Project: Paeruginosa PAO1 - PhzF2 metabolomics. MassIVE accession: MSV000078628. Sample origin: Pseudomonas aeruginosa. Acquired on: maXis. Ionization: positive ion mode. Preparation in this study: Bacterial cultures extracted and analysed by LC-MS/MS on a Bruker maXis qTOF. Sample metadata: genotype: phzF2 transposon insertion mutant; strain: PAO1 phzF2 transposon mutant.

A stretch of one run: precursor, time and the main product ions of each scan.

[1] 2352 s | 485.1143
{"mz": [151.048, 195.133, 223.062, 224.061, 225.060, 227.036, 266.981, 266.994, 267.001, 281.050, 282.069, 283.053, 299.059, 301.058, 302.060, 303.061, 356.070, 442.302, 482.266, 482.815, 483.259, 485.116],
 "rel_int": [1, 1, 2, 2, 2, 5, 1, 1, 2, 2, 2, 2, 1, 2, 3, 2, 1, 1, 2, 1, 2, 100]}

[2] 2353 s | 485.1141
{"mz": [129.987, 159.100, 195.044, 207.033, 209.032, 223.065, 225.057, 226.954, 227.046, 283.050, 287.990, 301.064, 302.058, 349.178, 361.047, 397.270, 413.108, 429.387, 482.258, 482.825, 483.233, 485.116],
 "rel_int": [2, 2, 2, 2, 2, 4, 2, 2, 3, 2, 2, 4, 2, 2, 3, 2, 2, 2, 3, 2, 2, 100]}

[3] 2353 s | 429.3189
{"mz": [90.977, 121.099, 133.058, 142.097, 143.012, 150.050, 151.049, 158.964, 159.964, 226.954, 273.754, 294.932, 311.302, 312.295, 358.244, 361.236, 374.107, 387.289, 401.473, 411.137, 427.180, 429.321],
 "rel_int": [7, 1, 1, 1, 1, 1, 1, 14, 1, 8, 1, 1, 1, 1, 1, 1, 1, 1, 1, 1, 1, 100]}

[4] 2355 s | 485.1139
{"mz": [116.080, 135.000, 207.033, 209.026, 223.073, 224.070, 225.061, 226.935, 227.048, 265.974, 266.997, 284.048, 287.000, 299.086, 301.082, 302.053, 317.224, 441.313, 444.304, 482.243, 483.283, 485.121],
 "rel_int": [3, 3, 5, 5, 4, 5, 5, 3, 3, 4, 3, 3, 3, 3, 3, 3, 3, 3, 3, 4, 6, 100]}

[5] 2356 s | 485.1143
{"mz": [134.998, 149.143, 158.965, 224.057, 226.956, 227.045, 267.178, 277.225, 283.066, 289.001, 299.075, 302.062, 327.089, 327.240, 329.183, 343.002, 344.023, 361.022, 481.296, 482.259, 483.209, 485.121],
 "rel_int": [9, 11, 9, 8, 7, 8, 8, 8, 7, 8, 7, 9, 8, 9, 7, 7, 8, 7, 9, 13, 8, 100]}

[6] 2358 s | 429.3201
{"mz": [90.978, 156.140, 158.964, 159.962, 171.006, 217.101, 226.952, 228.955, 228.994, 271.149, 273.020, 281.027, 302.064, 309.194, 309.271, 310.287, 311.296, 322.205, 386.248, 425.832, 427.290, 429.320],
 "rel_int": [6, 2, 33, 2, 2, 2, 17, 2, 2, 2, 2, 2, 2, 2, 2, 2, 2, 2, 2, 2, 4, 100]}

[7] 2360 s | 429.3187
{"mz": [90.977, 133.051, 150.053, 151.034, 158.964, 159.968, 167.064, 176.973, 182.892, 215.139, 217.090, 226.951, 277.138, 309.271, 309.299, 311.293, 311.303, 311.313, 312.284, 353.007, 426.387, 429.323],
 "rel_int": [9, 3, 4, 4, 49, 4, 3, 5, 4, 3, 4, 12, 4, 6, 3, 3, 3, 7, 3, 3, 3, 100]}

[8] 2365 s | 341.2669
{"mz": [105.038, 122.962, 123.114, 135.004, 163.073, 203.068, 240.231, 257.263, 296.310, 341.265],
 "rel_int": [11, 5, 9, 10, 10, 8, 9, 11, 10, 100]}

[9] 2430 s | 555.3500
{"mz": [90.978, 169.046, 170.051, 187.057, 211.127, 212.134, 226.943, 239.160, 240.163, 287.009, 357.186, 358.190, 385.217, 386.218, 409.197, 409.290, 410.296, 411.295, 519.257, 538.331, 553.381, 555.345],
 "rel_int": [6, 9, 4, 5, 47, 5, 4, 14, 4, 3, 51, 11, 32, 4, 3, 60, 23, 9, 3, 3, 5, 100]}

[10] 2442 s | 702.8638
{"mz": [151.981, 158.964, 159.109, 193.034, 205.805, 221.035, 226.952, 227.957, 228.955, 229.967, 294.939, 295.949, 319.233, 321.244, 342.134, 362.926, 363.935, 430.914, 566.389, 659.290, 665.550],
 "rel_int": [2, 23, 2, 2, 2, 2, 100, 6, 6, 2, 21, 3, 2, 3, 2, 23, 4, 10, 2, 4, 2]}

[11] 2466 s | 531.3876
{"mz": [158.961, 193.047, 194.045, 209.044, 226.953, 292.044, 293.144, 294.923, 355.142, 361.291, 364.242, 371.224, 389.294, 394.216, 397.251, 400.191, 512.869, 513.338, 529.231, 529.286, 529.352, 531.385],
 "rel_int": [12, 3, 7, 5, 9, 3, 5, 3, 3, 3, 3, 3, 3, 3, 3, 3, 3, 3, 3, 3, 3, 100]}

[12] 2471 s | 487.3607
{"mz": [128.957, 158.967, 191.031, 216.922, 230.925, 241.007, 241.050, 246.133, 276.936, 281.140, 283.239, 291.189, 321.117, 321.146, 354.267, 421.239, 425.299, 426.169, 444.310, 445.300, 452.822, 487.366],
 "rel_int": [1, 1, 2, 2, 2, 2, 2, 1, 1, 2, 2, 2, 2, 2, 2, 2, 2, 2, 2, 1, 2, 100]}

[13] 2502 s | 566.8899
{"mz": [90.977, 91.985, 158.965, 159.968, 200.951, 226.952, 227.960, 228.956, 229.953, 233.112, 262.141, 277.128, 294.944, 295.096, 313.209, 321.203, 396.211, 431.272, 539.216, 563.299, 564.296, 565.280],
 "rel_int": [3, 3, 80, 3, 4, 100, 7, 4, 3, 12, 3, 3, 9, 4, 3, 3, 3, 3, 4, 4, 6, 4]}

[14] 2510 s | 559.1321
{"mz": [107.970, 135.001, 181.001, 187.092, 199.095, 217.939, 218.112, 218.930, 226.950, 270.980, 282.036, 299.051, 303.242, 316.193, 321.144, 351.261, 421.257, 433.082, 439.361, 501.396, 521.212, 559.137],
 "rel_int": [4, 3, 3, 3, 3, 2, 3, 2, 3, 2, 3, 3, 3, 2, 2, 3, 3, 3, 3, 3, 2, 100]}

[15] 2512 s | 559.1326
{"mz": [90.982, 145.960, 156.139, 158.964, 216.930, 224.061, 226.071, 226.955, 278.258, 286.997, 294.945, 357.068, 357.137, 358.066, 374.113, 417.054, 421.238, 488.385, 493.340, 554.563, 557.372, 559.135],
 "rel_int": [1, 1, 1, 1, 2, 2, 1, 2, 1, 1, 1, 1, 1, 1, 1, 2, 1, 2, 2, 1, 3, 100]}

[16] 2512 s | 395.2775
{"mz": [153.107, 156.144, 211.124, 226.954, 261.255, 310.864, 357.152, 358.156, 379.311, 393.053, 393.124, 393.209, 393.309, 395.274],
 "rel_int": [5, 7, 8, 7, 5, 7, 5, 7, 7, 6, 4, 100, 6, 27]}

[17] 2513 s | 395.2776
{"mz": [120.985, 211.124, 212.135, 213.124, 238.115, 243.068, 253.019, 278.763, 326.206, 339.120, 362.954, 379.302, 381.301, 392.855, 393.151, 393.207, 393.283, 395.277],
 "rel_int": [7, 12, 8, 7, 9, 8, 8, 9, 7, 7, 6, 7, 8, 7, 7, 100, 7, 38]}

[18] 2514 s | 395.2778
{"mz": [153.120, 208.030, 211.131, 225.149, 240.042, 254.085, 254.161, 260.133, 267.146, 330.755, 351.185, 357.157, 379.309, 380.290, 386.061, 392.207, 393.208, 393.299, 395.274],
 "rel_int": [8, 6, 25, 11, 8, 7, 6, 9, 9, 8, 6, 6, 6, 6, 5, 5, 100, 9, 24]}

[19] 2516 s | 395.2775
{"mz": [135.115, 167.043, 191.022, 191.066, 211.130, 214.142, 259.131, 259.237, 262.196, 329.250, 330.254, 346.169, 349.207, 355.207, 355.271, 366.937, 379.331, 387.935, 393.210, 395.280],
 "rel_int": [6, 5, 5, 7, 14, 6, 5, 4, 4, 7, 4, 10, 4, 5, 7, 7, 6, 4, 100, 33]}

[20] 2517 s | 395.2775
{"mz": [116.066, 150.025, 171.062, 195.057, 199.157, 207.139, 211.130, 212.122, 329.248, 331.262, 347.208, 355.258, 380.325, 392.901, 392.933, 393.204, 393.710, 395.282],
 "rel_int": [8, 7, 8, 6, 6, 8, 7, 8, 6, 5, 7, 8, 5, 7, 8, 100, 5, 12]}

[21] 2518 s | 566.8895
{"mz": [158.963, 159.967, 160.966, 226.738, 226.951, 227.958, 241.073, 258.151, 294.946, 297.073, 314.194, 355.074, 356.078, 362.927, 395.291, 455.248, 499.375, 508.418, 538.219, 563.130, 564.132, 565.126],
 "rel_int": [48, 4, 3, 2, 100, 3, 3, 4, 4, 3, 3, 3, 3, 4, 3, 3, 3, 3, 3, 4, 11, 11]}

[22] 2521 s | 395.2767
{"mz": [132.981, 142.060, 146.985, 149.018, 163.068, 173.008, 211.129, 212.125, 234.118, 241.036, 326.212, 329.234, 357.144, 379.317, 380.317, 393.134, 393.207, 395.272],
 "rel_int": [6, 7, 6, 4, 4, 4, 4, 4, 8, 3, 6, 4, 4, 4, 5, 4, 100, 11]}

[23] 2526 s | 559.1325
{"mz": [90.977, 120.968, 135.009, 158.967, 216.920, 223.068, 239.937, 283.042, 283.075, 288.166, 298.926, 328.032, 353.274, 356.217, 376.203, 389.265, 402.717, 539.398, 556.433, 557.093, 557.374, 559.137],
 "rel_int": [2, 3, 2, 2, 2, 2, 2, 2, 2, 2, 2, 2, 3, 3, 2, 3, 2, 2, 2, 2, 2, 100]}

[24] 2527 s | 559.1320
{"mz": [121.011, 149.989, 163.084, 209.123, 226.948, 266.143, 329.188, 353.278, 354.277, 355.079, 356.077, 358.062, 420.360, 463.264, 489.335, 492.266, 513.118, 554.305, 556.411, 557.422, 557.478, 559.133],
 "rel_int": [5, 4, 6, 5, 5, 4, 4, 6, 4, 4, 5, 4, 4, 4, 4, 4, 6, 4, 4, 5, 4, 100]}

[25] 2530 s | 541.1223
{"mz": [129.992, 132.991, 135.005, 136.004, 147.064, 151.045, 167.061, 200.948, 207.990, 221.079, 226.954, 270.970, 298.264, 298.907, 343.013, 367.912, 494.315, 495.466, 538.350, 539.236, 539.380, 541.122],
 "rel_int": [4, 4, 8, 4, 7, 4, 4, 7, 3, 4, 4, 6, 4, 4, 3, 3, 4, 4, 4, 5, 4, 100]}

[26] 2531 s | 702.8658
{"mz": [158.963, 203.068, 226.952, 227.954, 242.930, 291.948, 294.937, 362.925, 430.918, 431.912, 634.897],
 "rel_int": [9, 2, 100, 4, 2, 2, 16, 21, 8, 3, 2]}

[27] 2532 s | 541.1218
{"mz": [129.986, 135.003, 149.052, 158.961, 200.220, 200.956, 221.076, 226.949, 270.979, 281.059, 282.052, 284.059, 284.223, 321.919, 327.134, 356.088, 360.022, 475.740, 520.082, 539.227, 539.299, 541.118],
 "rel_int": [3, 11, 4, 3, 3, 3, 3, 6, 3, 5, 3, 3, 3, 4, 3, 4, 4, 4, 3, 4, 3, 100]}

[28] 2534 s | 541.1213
{"mz": [134.960, 135.004, 158.966, 197.975, 203.006, 211.156, 226.744, 242.922, 265.962, 268.010, 270.983, 287.203, 301.062, 315.148, 339.138, 356.430, 357.070, 381.216, 395.280, 402.275, 539.228, 541.122],
 "rel_int": [5, 12, 7, 4, 4, 4, 5, 4, 5, 4, 5, 4, 5, 5, 4, 4, 4, 4, 5, 4, 8, 100]}

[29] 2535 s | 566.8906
{"mz": [158.963, 159.957, 161.165, 207.093, 209.053, 213.911, 213.998, 225.789, 226.951, 227.953, 228.952, 229.014, 277.189, 294.941, 311.094, 349.268, 362.924, 453.233, 542.257, 564.599, 565.294, 565.355],
 "rel_int": [55, 4, 3, 3, 3, 4, 3, 3, 100, 10, 5, 4, 3, 14, 3, 4, 5, 4, 3, 4, 4, 4]}

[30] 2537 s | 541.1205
{"mz": [129.983, 135.000, 149.036, 158.955, 200.942, 223.071, 226.945, 243.944, 265.949, 270.976, 281.043, 283.040, 299.060, 328.976, 343.011, 377.175, 390.942, 415.029, 510.310, 539.229, 539.495, 541.117],
 "rel_int": [3, 10, 3, 3, 3, 3, 3, 3, 3, 3, 3, 3, 3, 3, 3, 3, 3, 3, 3, 5, 3, 100]}

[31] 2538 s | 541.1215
{"mz": [129.990, 135.002, 147.061, 163.039, 169.035, 200.947, 202.994, 226.057, 270.957, 281.054, 282.045, 283.043, 284.044, 299.043, 308.164, 336.269, 344.030, 366.077, 383.197, 416.024, 474.383, 541.118],
 "rel_int": [8, 14, 7, 4, 3, 12, 4, 3, 4, 4, 4, 4, 3, 3, 4, 4, 5, 4, 4, 4, 4, 100]}

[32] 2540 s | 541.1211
{"mz": [132.986, 134.999, 136.005, 147.114, 148.072, 149.045, 158.954, 200.946, 217.047, 222.088, 226.946, 242.911, 248.919, 270.979, 283.044, 303.068, 327.185, 401.257, 537.695, 538.376, 539.214, 541.117],
 "rel_int": [4, 10, 3, 5, 3, 3, 3, 3, 5, 5, 3, 4, 4, 7, 6, 4, 3, 3, 4, 4, 4, 100]}

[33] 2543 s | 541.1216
{"mz": [129.985, 135.001, 142.942, 149.067, 151.048, 158.962, 223.071, 226.955, 255.121, 268.061, 270.977, 296.077, 299.049, 300.075, 301.047, 472.339, 494.404, 502.292, 517.240, 536.105, 538.923, 541.118],
 "rel_int": [4, 21, 4, 4, 4, 6, 4, 5, 4, 4, 4, 4, 4, 4, 4, 4, 4, 4, 5, 4, 5, 100]}

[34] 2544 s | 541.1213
{"mz": [129.989, 135.003, 138.039, 147.061, 150.047, 158.963, 197.971, 200.950, 223.088, 226.943, 266.126, 268.977, 270.969, 283.041, 285.051, 297.071, 301.060, 328.963, 337.154, 462.103, 539.367, 541.120],
 "rel_int": [5, 12, 4, 3, 4, 4, 4, 4, 3, 6, 3, 4, 6, 6, 3, 3, 4, 3, 3, 3, 4, 100]}

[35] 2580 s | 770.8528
{"mz": [90.980, 101.038, 117.087, 158.963, 159.968, 195.004, 226.952, 251.897, 294.887, 294.939, 295.942, 296.994, 311.202, 362.926, 363.925, 363.967, 376.952, 394.218, 430.916, 431.928, 498.901, 767.587],
 "rel_int": [5, 3, 3, 20, 3, 11, 100, 3, 3, 24, 5, 3, 4, 53, 4, 3, 3, 3, 24, 6, 9, 6]}

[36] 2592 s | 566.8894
{"mz": [90.979, 158.963, 161.020, 211.131, 212.131, 221.117, 226.951, 227.953, 294.931, 353.236, 362.913, 377.265, 378.271, 381.260, 382.262, 429.253, 455.232, 464.275, 500.408, 544.322, 553.322, 565.262],
 "rel_int": [5, 63, 3, 6, 3, 3, 100, 5, 8, 3, 3, 38, 11, 30, 9, 3, 3, 3, 3, 3, 3, 3]}

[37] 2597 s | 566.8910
{"mz": [90.978, 158.921, 158.964, 159.970, 211.130, 226.903, 226.951, 227.955, 228.957, 237.115, 294.940, 295.945, 302.115, 349.239, 362.927, 377.265, 378.271, 379.283, 381.263, 382.264, 383.260, 565.268],
 "rel_int": [8, 3, 71, 3, 9, 3, 100, 3, 7, 3, 11, 3, 3, 3, 4, 39, 9, 5, 40, 7, 3, 4]}

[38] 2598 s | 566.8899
{"mz": [90.978, 96.077, 97.987, 158.965, 159.968, 211.133, 226.952, 227.960, 277.148, 281.054, 283.266, 294.936, 296.914, 296.979, 377.266, 378.270, 379.272, 381.257, 382.260, 461.350, 562.436, 565.292],
 "rel_int": [5, 2, 2, 74, 4, 3, 100, 8, 3, 2, 3, 8, 3, 3, 42, 11, 4, 30, 4, 3, 3, 3]}

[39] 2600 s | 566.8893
{"mz": [141.964, 158.963, 159.969, 161.025, 179.056, 211.130, 226.951, 227.953, 252.958, 292.231, 294.933, 295.940, 377.265, 378.267, 379.277, 381.262, 382.266, 497.382, 537.225, 539.233, 563.410, 565.289],
 "rel_int": [3, 86, 3, 3, 3, 8, 100, 6, 4, 3, 16, 5, 48, 17, 4, 26, 13, 3, 3, 3, 4, 4]}

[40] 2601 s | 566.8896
{"mz": [158.963, 159.966, 161.016, 162.937, 211.127, 226.952, 227.959, 228.953, 240.960, 294.940, 349.243, 350.230, 362.926, 377.267, 378.272, 379.268, 381.261, 382.265, 396.290, 437.188, 564.456, 565.299],
 "rel_int": [56, 2, 2, 2, 5, 100, 10, 2, 3, 13, 7, 3, 4, 38, 11, 6, 19, 7, 2, 3, 2, 5]}

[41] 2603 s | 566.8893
{"mz": [90.981, 158.963, 159.976, 169.112, 207.143, 211.133, 215.965, 226.951, 227.956, 228.954, 244.970, 294.942, 349.232, 352.240, 362.929, 377.268, 378.274, 379.282, 381.261, 382.268, 383.270, 565.260],
 "rel_int": [5, 78, 6, 3, 3, 5, 3, 100, 6, 3, 3, 8, 9, 3, 3, 28, 14, 4, 25, 8, 4, 3]}

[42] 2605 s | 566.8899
{"mz": [90.977, 158.964, 159.966, 205.041, 209.058, 211.128, 226.951, 229.022, 230.927, 268.134, 294.943, 349.240, 362.948, 377.266, 377.783, 378.272, 379.276, 381.205, 381.261, 382.258, 538.221, 565.298],
 "rel_int": [10, 51, 6, 3, 3, 2, 100, 3, 3, 3, 10, 5, 3, 37, 3, 18, 3, 2, 24, 7, 2, 2]}

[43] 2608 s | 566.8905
{"mz": [48.956, 90.974, 156.980, 158.963, 159.976, 160.956, 162.015, 211.128, 226.950, 227.949, 228.958, 244.975, 294.842, 294.937, 349.228, 362.941, 377.265, 378.275, 381.257, 382.259, 406.179, 409.293],
 "rel_int": [3, 5, 3, 53, 3, 3, 3, 6, 100, 5, 6, 4, 3, 9, 6, 3, 26, 8, 23, 5, 3, 4]}

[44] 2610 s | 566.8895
{"mz": [90.974, 158.964, 176.212, 211.133, 212.146, 212.825, 226.745, 226.951, 227.954, 253.139, 294.941, 295.944, 349.235, 359.925, 377.265, 378.279, 381.261, 382.265, 385.689, 434.883, 493.353, 501.393],
 "rel_int": [5, 100, 5, 6, 4, 4, 5, 100, 7, 4, 9, 5, 7, 4, 22, 8, 19, 4, 4, 4, 4, 4]}

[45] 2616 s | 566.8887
{"mz": [90.976, 158.962, 159.965, 161.013, 166.092, 226.950, 227.953, 228.953, 286.069, 294.935, 295.011, 295.185, 349.234, 350.209, 377.264, 378.264, 381.258, 382.271, 382.336, 497.281, 564.597, 565.281],
 "rel_int": [3, 51, 7, 2, 2, 100, 5, 3, 2, 9, 2, 2, 3, 2, 9, 5, 9, 4, 2, 2, 2, 4]}

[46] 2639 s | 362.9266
{"mz": [90.977, 123.106, 140.996, 149.016, 149.065, 150.021, 158.964, 160.962, 163.064, 176.971, 184.024, 192.027, 226.946, 261.156, 268.310, 271.139, 360.397, 361.217],
 "rel_int": [15, 6, 7, 16, 10, 5, 100, 6, 6, 10, 9, 8, 21, 6, 6, 6, 6, 6]}

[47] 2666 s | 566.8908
{"mz": [90.974, 105.070, 158.022, 158.962, 160.967, 195.063, 226.950, 227.955, 294.941, 295.092, 295.960, 296.950, 301.210, 345.144, 362.925, 405.323, 428.211, 432.951, 527.353, 563.427, 565.122, 565.275],
 "rel_int": [14, 5, 4, 73, 4, 4, 100, 9, 6, 4, 4, 6, 5, 4, 6, 5, 6, 6, 4, 5, 5, 7]}

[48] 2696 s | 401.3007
{"mz": [129.986, 158.955, 197.970, 225.100, 226.957, 240.905, 251.124, 255.156, 262.263, 283.275, 303.161, 340.350, 341.359, 342.179, 361.167, 361.266, 381.325, 399.265, 399.318, 401.302],
 "rel_int": [3, 11, 7, 6, 5, 6, 7, 6, 6, 11, 6, 4, 4, 5, 5, 7, 3, 6, 6, 100]}

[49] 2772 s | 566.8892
{"mz": [90.982, 135.006, 158.966, 159.972, 160.975, 161.023, 197.813, 205.244, 226.955, 227.960, 228.914, 228.959, 260.168, 277.172, 282.305, 294.943, 362.941, 363.931, 417.155, 445.307, 461.340, 521.799],
 "rel_int": [2, 3, 58, 5, 2, 2, 2, 2, 100, 5, 2, 3, 2, 2, 2, 11, 4, 3, 2, 2, 2, 3]}

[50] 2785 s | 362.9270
{"mz": [90.976, 158.963, 159.961, 226.947, 246.138],
 "rel_int": [18, 100, 10, 22, 5]}

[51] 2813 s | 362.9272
{"mz": [90.977, 119.080, 127.079, 149.016, 158.962, 176.978, 226.950, 227.956, 277.144, 284.294, 291.127, 334.148, 360.366, 361.172, 361.254, 361.371],
 "rel_int": [17, 9, 8, 9, 100, 22, 5, 9, 8, 10, 9, 9, 8, 15, 11, 10]}

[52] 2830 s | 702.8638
{"mz": [158.963, 226.950, 227.953, 228.954, 294.939, 295.935, 362.924, 430.920, 660.284],
 "rel_int": [20, 100, 3, 4, 19, 3, 13, 5, 2]}

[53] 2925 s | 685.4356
{"mz": [151.038, 158.964, 224.070, 225.036, 226.948, 227.045, 355.077, 359.093, 373.304, 391.325, 412.373, 415.275, 498.916, 615.480, 616.460, 625.594, 643.610, 681.541, 681.600, 682.462, 682.582, 685.435],
 "rel_int": [5, 9, 5, 4, 6, 5, 4, 4, 4, 4, 4, 4, 5, 8, 4, 5, 4, 4, 4, 4, 5, 100]}

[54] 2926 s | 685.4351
{"mz": [90.980, 190.895, 221.073, 226.949, 229.005, 240.095, 265.968, 281.048, 294.241, 295.943, 317.206, 319.233, 355.061, 360.032, 361.021, 362.935, 366.917, 393.296, 481.276, 537.146, 683.576, 685.432],
 "rel_int": [6, 5, 4, 5, 4, 5, 4, 5, 4, 4, 6, 5, 5, 5, 4, 6, 5, 4, 5, 4, 8, 100]}

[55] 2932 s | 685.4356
{"mz": [90.973, 121.011, 122.020, 130.991, 158.958, 169.192, 190.915, 221.076, 226.947, 244.938, 293.215, 295.109, 311.285, 320.244, 356.078, 359.030, 429.074, 453.892, 618.496, 643.497, 682.572, 685.440],
 "rel_int": [5, 5, 5, 4, 4, 4, 4, 4, 7, 6, 4, 4, 4, 5, 5, 4, 7, 4, 5, 4, 6, 100]}

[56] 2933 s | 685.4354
{"mz": [144.928, 158.960, 174.943, 226.951, 243.943, 342.009, 359.017, 380.358, 389.287, 391.299, 429.084, 429.332, 430.912, 431.193, 432.090, 447.897, 498.903, 502.935, 565.525, 616.504, 682.545, 685.436],
 "rel_int": [5, 4, 7, 9, 5, 5, 5, 5, 6, 5, 4, 5, 5, 4, 6, 4, 6, 5, 5, 5, 5, 100]}

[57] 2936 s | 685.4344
{"mz": [158.960, 197.069, 207.042, 221.085, 223.063, 226.956, 250.065, 299.252, 343.947, 355.072, 357.057, 362.939, 430.915, 445.219, 446.324, 447.093, 483.403, 544.332, 615.488, 616.509, 682.564, 685.439],
 "rel_int": [8, 4, 5, 5, 5, 5, 5, 5, 5, 5, 5, 5, 5, 6, 5, 5, 5, 6, 6, 5, 7, 100]}

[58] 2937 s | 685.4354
{"mz": [158.963, 173.989, 182.120, 208.022, 226.955, 242.924, 281.062, 294.931, 319.222, 360.025, 379.910, 393.320, 398.831, 400.992, 429.083, 466.180, 486.442, 562.357, 608.393, 682.567, 683.415, 685.433],
 "rel_int": [6, 7, 5, 6, 12, 5, 5, 5, 5, 6, 6, 6, 6, 7, 7, 5, 5, 6, 5, 5, 6, 100]}

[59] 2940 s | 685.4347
{"mz": [109.101, 139.084, 158.967, 226.953, 242.924, 243.139, 262.966, 265.954, 281.070, 294.942, 311.265, 319.227, 341.022, 373.299, 430.081, 433.221, 505.263, 537.396, 616.470, 682.451, 682.552, 685.439],
 "rel_int": [5, 5, 9, 11, 5, 4, 5, 5, 5, 6, 5, 5, 5, 5, 5, 4, 5, 5, 5, 4, 8, 100]}

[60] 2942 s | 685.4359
{"mz": [129.995, 174.945, 197.972, 221.086, 226.950, 242.934, 262.956, 275.051, 298.994, 319.236, 329.239, 349.073, 355.068, 358.066, 360.027, 362.937, 413.273, 431.186, 616.391, 665.461, 683.462, 683.618],
 "rel_int": [70, 70, 70, 72, 67, 74, 86, 81, 74, 72, 67, 67, 65, 67, 74, 100, 77, 81, 67, 88, 84, 86]}

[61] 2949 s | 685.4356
{"mz": [158.959, 223.064, 225.030, 228.959, 265.960, 280.984, 281.151, 342.000, 343.008, 355.068, 356.044, 392.302, 402.330, 415.039, 415.290, 417.157, 429.088, 452.352, 475.011, 635.915, 682.538, 685.429],
 "rel_int": [9, 5, 5, 5, 9, 6, 5, 6, 5, 7, 6, 5, 5, 5, 6, 5, 12, 7, 5, 6, 7, 100]}

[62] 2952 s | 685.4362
{"mz": [90.975, 121.013, 126.054, 158.959, 221.088, 225.036, 226.951, 270.978, 294.931, 345.227, 356.058, 362.931, 415.280, 429.093, 447.895, 504.341, 609.391, 619.288, 643.595, 670.218, 683.549, 685.438],
 "rel_int": [6, 6, 5, 4, 7, 5, 4, 5, 5, 7, 10, 5, 5, 5, 5, 5, 5, 5, 6, 5, 5, 100]}

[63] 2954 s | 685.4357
{"mz": [106.951, 121.016, 158.964, 200.951, 226.946, 239.099, 265.958, 270.979, 278.962, 281.938, 319.235, 333.193, 355.067, 374.294, 391.313, 429.103, 482.320, 615.478, 644.584, 681.551, 682.564, 685.440],
 "rel_int": [6, 7, 8, 5, 14, 5, 11, 5, 7, 5, 12, 5, 9, 5, 10, 5, 6, 6, 7, 11, 6, 100]}
